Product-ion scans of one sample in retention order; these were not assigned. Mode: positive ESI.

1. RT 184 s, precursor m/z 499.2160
Strong at m/z 207.0629 / 207.0757 / 320.1609.
Medium at m/z 114.0992 / 114.1076 / 170.1488 / 176.0377 / 208.0655 / 241.1922 / 258.9915 / 277.1554 / 298.1469 / 313.2005 / 314.9759 / 324.0933 / 328.0679 / 328.1619 / 331.0676 / 337.1808 / 337.1952 / 366.0671 / 396.1642.

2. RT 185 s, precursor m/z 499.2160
Strong at m/z 207.0631 / 390.6703.
Medium at m/z 114.1028 / 115.0854 / 147.0473 / 154.0516 / 175.0293 / 180.0746 / 191.0349 / 203.0547 / 252.7170 / 256.2145 / 278.1479 / 320.1566 / 337.1862 / 338.1972 / 342.2391 / 358.0995 / 362.2445 / 379.1251 / 416.9965 / 421.2314.

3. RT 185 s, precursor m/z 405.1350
Strong at m/z 105.0237 / 125.0363 / 127.0717 / 130.0910 / 145.0533 / 147.0426 / 147.0499 / 177.0553 / 178.9894 / 199.0238 / 208.0638 / 214.1492 / 235.1992 / 239.0615 / 244.0607 / 276.9972 / 315.1089 / 327.1310 / 344.1651 / 369.1929 / 387.1467 / 392.1610.

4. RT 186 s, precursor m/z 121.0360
Strong at m/z 77.0392 / 103.0544.
Medium at m/z 78.0425 / 91.0541 / 94.0392.
Weak at m/z 50.0188 / 51.0172 / 51.0288 / 65.0418 / 66.0367 / 91.0620 / 93.0726 / 94.0697 / 95.0479 / 102.0476 / 104.0556 / 106.0657 / 119.0495.

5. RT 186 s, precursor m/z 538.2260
Strong at m/z 214.1439 / 214.1564 / 232.1578 / 520.2429.
Medium at m/z 98.0613 / 115.0426 / 118.0834 / 175.0510 / 175.0632 / 213.0886 / 215.1466 / 233.1670 / 245.1348 / 296.0388 / 346.1886 / 369.1608 / 374.2240 / 460.2222 / 520.2183 / 520.2761 / 521.0961 / 521.2328.

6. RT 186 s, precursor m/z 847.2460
Strong at m/z 847.2473.
Medium at m/z 315.9966 / 533.1816 / 535.0744 / 570.6450 / 617.1296 / 624.1571 / 649.8158 / 802.4120 / 803.7643 / 829.3740.
Weak at m/z 128.0451 / 244.1037 / 345.1384 / 431.2165 / 591.6690 / 632.1536 / 640.0629 / 685.6352 / 696.6763 / 786.7697 / 828.3167.

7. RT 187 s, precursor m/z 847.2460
Strong at m/z 847.2498.
Medium at m/z 253.0915 / 717.1459 / 766.4012 / 829.3483.
Weak at m/z 74.0358 / 175.0595 / 486.0318 / 503.2322 / 506.1692 / 532.1483 / 560.5786 / 580.2257 / 599.1726 / 623.0345 / 629.1040 / 669.0978 / 675.1669 / 685.3868 / 755.9529 / 802.1003 / 832.3733.

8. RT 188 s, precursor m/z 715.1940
Strong at m/z 97.0332 / 127.0740 / 162.0337 / 361.0604 / 370.2390 / 405.0968 / 416.0938 / 455.1910 / 463.0886 / 467.0889 / 512.2403 / 513.2271 / 521.1104 / 530.9178 / 533.0916 / 585.1675 / 644.1416 / 649.2889 / 679.2089 / 698.1195 / 698.6548 / 699.2213.

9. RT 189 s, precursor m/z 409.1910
Strong at m/z 105.0391 / 137.0252 / 145.0240 / 145.0589 / 189.0665 / 190.9507 / 201.1190 / 219.1602 / 221.1840 / 225.1315 / 250.1348 / 263.1510 / 291.0821 / 308.1114 / 310.0872 / 310.1647 / 318.0872 / 327.0849 / 351.1931 / 364.1894 / 376.1903 / 392.2338.

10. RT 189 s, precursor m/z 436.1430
Strong at m/z 104.1056 / 280.1552 / 281.1553 / 292.1654 / 345.1192 / 377.0870 / 377.1005.
Medium at m/z 97.0399 / 108.0826 / 130.0502 / 180.1409 / 190.1314 / 194.0605 / 215.1064 / 257.1332 / 263.1170 / 270.1089 / 326.1407 / 333.0741 / 337.0440 / 357.1041 / 373.1952.

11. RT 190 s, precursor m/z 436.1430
Strong at m/z 120.0857 / 280.1617 / 292.1630 / 377.0950.
Medium at m/z 71.0518 / 104.1119 / 146.9792 / 162.0599 / 200.0454 / 201.1333 / 214.1449 / 233.0626 / 242.9423 / 292.1783 / 331.1032 / 350.1205 / 358.1605 / 377.1213 / 393.2877 / 395.1532 / 419.1317 / 419.2119.

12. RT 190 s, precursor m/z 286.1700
Strong at m/z 268.1885 / 268.2000.
Medium at m/z 97.0632 / 117.9380 / 121.0695 / 133.0645 / 141.0778 / 142.0698 / 149.0317 / 151.0104 / 168.0965 / 168.1044 / 170.1284 / 186.1091 / 186.1266 / 193.1118 / 194.1618 / 208.0908 / 241.1822 / 251.1926 / 269.1955 / 269.2147.

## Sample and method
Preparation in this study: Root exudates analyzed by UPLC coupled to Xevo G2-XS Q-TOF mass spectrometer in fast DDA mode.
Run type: pooled QC
Title: CoverCrop RootExudates LCMS/MS DDA
Keywords: cover crops
